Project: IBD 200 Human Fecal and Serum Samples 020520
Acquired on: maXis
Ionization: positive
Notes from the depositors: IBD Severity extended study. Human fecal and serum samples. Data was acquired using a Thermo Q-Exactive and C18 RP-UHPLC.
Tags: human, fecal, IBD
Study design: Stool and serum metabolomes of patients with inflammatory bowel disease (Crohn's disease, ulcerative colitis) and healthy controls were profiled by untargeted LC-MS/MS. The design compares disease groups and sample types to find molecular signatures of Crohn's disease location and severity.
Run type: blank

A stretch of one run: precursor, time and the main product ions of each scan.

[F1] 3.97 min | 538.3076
(89.061 1) (133.088 2) (144.079 1) (166.092 1) (177.114 1) (535.286 1) (535.791 1) (536.291 1) (538.300 100)

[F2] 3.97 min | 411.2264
(84.961 10) (86.098 5) (120.083 6) (132.964 5) (144.965 10) (162.981 11) (166.960 4) (178.965 6) (180.974 5) (196.972 5) (201.062 4) (206.992 5) (207.103 5) (214.999 7) (219.071 9) (229.060 20) (230.061 4) (237.087 7) (247.070 25) (265.082 26) (283.089 8) (285.091 4) (315.198 6) (353.128 9) (391.200 10) (392.195 5) (393.207 22) (393.299 7) (394.210 4) (395.209 7) (395.310 4) (409.206 100)

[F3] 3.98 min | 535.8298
(89.061 63) (107.087 7) (120.081 10) (133.088 100) (134.091 8) (144.079 36) (165.095 7) (166.092 35) (177.115 34) (188.105 27) (210.118 23) (221.141 9) (232.134 11) (243.125 7) (253.134 7) (254.150 7) (276.160 8) (293.176 11) (297.056 8) (297.148 7) (307.191 9) (309.183 7) (321.247 7) (435.226 7) (534.268 63)

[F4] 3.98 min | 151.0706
(56.966 48) (59.985 40) (75.028 67) (88.973 42) (96.081 96) (98.088 73) (105.001 43) (109.067 62) (110.043 51) (111.094 85) (112.101 56) (114.953 100) (125.110 85) (128.052 46) (134.947 56) (134.993 44) (135.995 40) (139.010 60)

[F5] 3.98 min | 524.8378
(72.082 10) (89.062 60) (102.069 14) (124.087 8) (129.104 6) (131.073 9) (133.087 77) (134.094 8) (136.077 10) (144.079 60) (155.107 10) (166.092 34) (175.099 11) (177.115 58) (188.105 11) (199.129 7) (211.148 8) (213.148 7) (220.074 8) (221.144 10) (239.097 6) (247.125 8) (254.140 6) (283.140 12) (284.144 8) (305.116 8) (309.192 11) (311.182 7) (489.130 7) (497.247 7) (505.167 6) (507.281 7) (521.754 10) (522.194 8) (523.217 40) (523.279 100)

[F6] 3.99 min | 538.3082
(86.097 1) (89.060 2) (120.084 2) (133.088 1) (144.080 1) (166.091 1) (177.114 1) (188.105 1) (210.120 1) (279.092 1) (309.215 1) (535.298 1) (535.798 1) (536.291 1) (538.301 100)

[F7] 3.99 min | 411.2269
(69.045 5) (84.961 10) (114.952 5) (132.965 9) (144.966 17) (178.975 6) (180.984 6) (182.986 5) (219.072 5) (229.059 24) (233.999 4) (247.070 20) (248.072 5) (261.030 4) (265.081 15) (266.081 6) (297.053 5) (317.203 4) (339.162 4) (391.191 15) (393.210 17) (394.204 6) (395.226 13) (409.204 100)

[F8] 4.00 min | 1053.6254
(86.099 79) (129.108 49) (186.079 73) (204.090 100) (219.078 49) (262.110 54) (349.125 43) (723.239 51) (832.333 60) (836.225 44) (890.822 46) (935.469 49) (946.362 44) (957.412 50) (974.472 51) (1013.153 49) (1026.899 66) (1039.533 43) (1047.530 52) (1049.474 73) (1049.958 46) (1050.047 58) (1050.485 84) (1051.005 49) (1051.359 50) (1051.557 65) (1051.622 64)

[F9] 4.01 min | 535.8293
(80.056 10) (87.046 8) (89.061 62) (102.069 29) (103.040 6) (111.074 7) (124.082 48) (131.071 6) (133.088 100) (134.093 10) (146.097 15) (155.103 14) (175.096 6) (177.114 57) (221.140 17) (243.153 5) (265.170 5) (293.173 4) (321.174 4) (533.244 5) (534.269 12)

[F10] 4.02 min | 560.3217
(89.061 1) (133.088 2) (144.080 1) (166.091 1) (177.116 1) (188.105 1) (557.311 1) (557.803 1) (560.315 100)

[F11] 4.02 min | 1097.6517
(120.080 2) (177.116 2) (186.087 1) (200.107 1) (316.136 1) (693.280 1) (852.363 1) (889.641 1) (989.841 2) (1079.493 1) (1093.661 1) (1093.842 2) (1095.534 2) (1097.641 100)

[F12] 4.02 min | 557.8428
(70.066 9) (86.098 13) (89.061 44) (133.088 63) (144.079 100) (166.092 52) (177.114 38) (188.106 36) (210.119 23) (232.132 20) (233.132 9) (250.159 8) (254.145 16) (265.164 15) (305.172 9) (315.160 7) (335.221 8) (532.246 8) (549.324 11) (555.263 13) (555.322 20) (556.283 64)
